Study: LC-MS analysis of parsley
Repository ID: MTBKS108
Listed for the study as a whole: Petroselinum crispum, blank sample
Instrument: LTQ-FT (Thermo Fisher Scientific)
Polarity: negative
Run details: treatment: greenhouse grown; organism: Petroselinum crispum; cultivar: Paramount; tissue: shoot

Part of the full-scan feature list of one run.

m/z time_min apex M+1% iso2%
330.1192 21.78 1.4e4 - -
283.1034 21.97 2.4e4 12 -
253.0929 23.20 1.9e4 11 -
662.1003 23.26 1.1e4 28 -
306.0764 23.45 1.1e4 - -
383.1189 23.62 1.4e4 11 -
649.0976 23.68 9.7e3 28 -
313.1138 23.76 1.5e4 12 -
421.1346 23.92 1.3e4 16 -
451.1444 24.63 1.5e4 - -
647.2035 24.69 3.0e4 29 9
683.1635 24.69 2.7e4 28 -
413.1295 24.69 1.1e4 - -
847.2331 24.77 9.7e3 32 -
385.1346 24.85 1.2e4 - -
387.0937 24.92 3.8e4 17 -
265.0929 24.92 1.5e4 - -
295.1033 24.92 1.3e4 10 -
325.1139 25.00 1.8e4 11 -
383.1193 25.00 1.1e4 - -
429.1242 25.00 1.1e4 - -
664.1186 25.15 1.1e4 - -
661.1822 25.22 1.2e5 26 8
481.1918 25.22 1.5e4 28 -
283.1034 25.30 1.3e4 - -
513.1452 25.45 1.5e4 25 -
415.1456 25.52 2.4e4 - -
369.1403 25.52 1.8e4 - -
341.1454 25.52 1.5e4 - -
485.1510 25.52 1.3e4 - -
515.1611 25.59 1.3e4 - -
242.0671 25.59 1.2e4 - -
645.1874 25.76 9.8e4 27 -
389.1090 25.76 5.8e4 20 -
359.0979 25.76 4.0e4 - -
779.2431 25.96 1.9e4 - -
357.1396 25.96 1.3e4 - -
297.1192 26.07 4.1e4 11 -
497.2231 26.07 1.4e4 - -
639.2132 26.07 1.2e4 - -
385.1348 26.18 1.0e5 16 -
339.1296 26.18 9.8e4 14 -
387.0935 26.18 7.9e4 18 -
479.0910 26.18 5.8e4 21 8
455.1400 26.18 2.3e4 - -
479.1762 26.18 2.0e4 17 -
457.1561 26.18 1.9e4 - -
473.1837 26.18 9.5e3 - -
491.1394 26.28 1.8e4 - -
574.0687 26.28 1.1e4 - -
421.1347 26.38 8.0e4 17 -
477.1247 26.38 4.5e4 22 -
375.1291 26.38 3.7e4 19 -
439.1454 26.38 3.2e4 21 -
464.0973 26.56 1.6e4 - -
317.0875 26.56 1.3e4 - -
393.1767 26.65 5.2e4 19 -
343.1065 26.65 4.1e4 - -
279.0906 26.65 3.3e4 - -
425.1664 26.73 1.8e4 23 -
265.0930 26.79 2.8e4 - -
420.0962 26.79 2.5e4 - -
357.1396 26.87 4.8e4 16 -
562.1192 26.87 3.0e4 - -
457.1561 26.92 3.8e4 21 -
369.1412 26.92 1.5e4 - -
415.1458 26.92 1.4e4 - -
309.1192 26.98 9.0e4 13 -
559.2234 26.98 2.3e4 23 -
545.2069 26.98 1.1e4 - -
459.1733 26.98 9.5e3 - -
541.2132 27.03 4.2e4 25 5
297.1189 27.03 2.8e4 - -
547.2245 27.03 1.2e4 - -
653.2285 27.03 1.1e4 - -
389.1089 27.08 9.1e4 17 -
393.1768 27.08 3.7e4 - -
501.1240 27.08 1.7e4 21 -
685.2185 27.08 1.6e4 - -
479.0910 27.15 6.9e4 18 8
283.0686 27.15 1.4e4 - -
345.0819 27.15 1.3e4 - -
451.1453 27.23 2.6e4 - -
379.1609 27.23 1.7e4 15 -
405.1404 27.23 1.6e4 - -
803.2796 27.23 9.6e3 - -
671.2386 27.32 5.5e4 9 -
591.2130 27.32 5.0e4 - -
325.1143 27.32 3.3e4 16 -
507.1710 27.32 3.0e4 - -
553.1767 27.32 2.6e4 23 -
575.2184 27.32 2.1e4 16 -
351.1314 27.32 1.7e4 - -
357.1192 27.32 1.5e4 - -
701.2485 27.32 1.2e4 - -
589.2336 27.32 1.2e4 - -
625.1972 27.32 1.0e4 - -
605.2247 27.32 9.4e3 - -
421.1348 27.40 1.2e5 17 -
375.1295 27.40 4.8e4 18 -
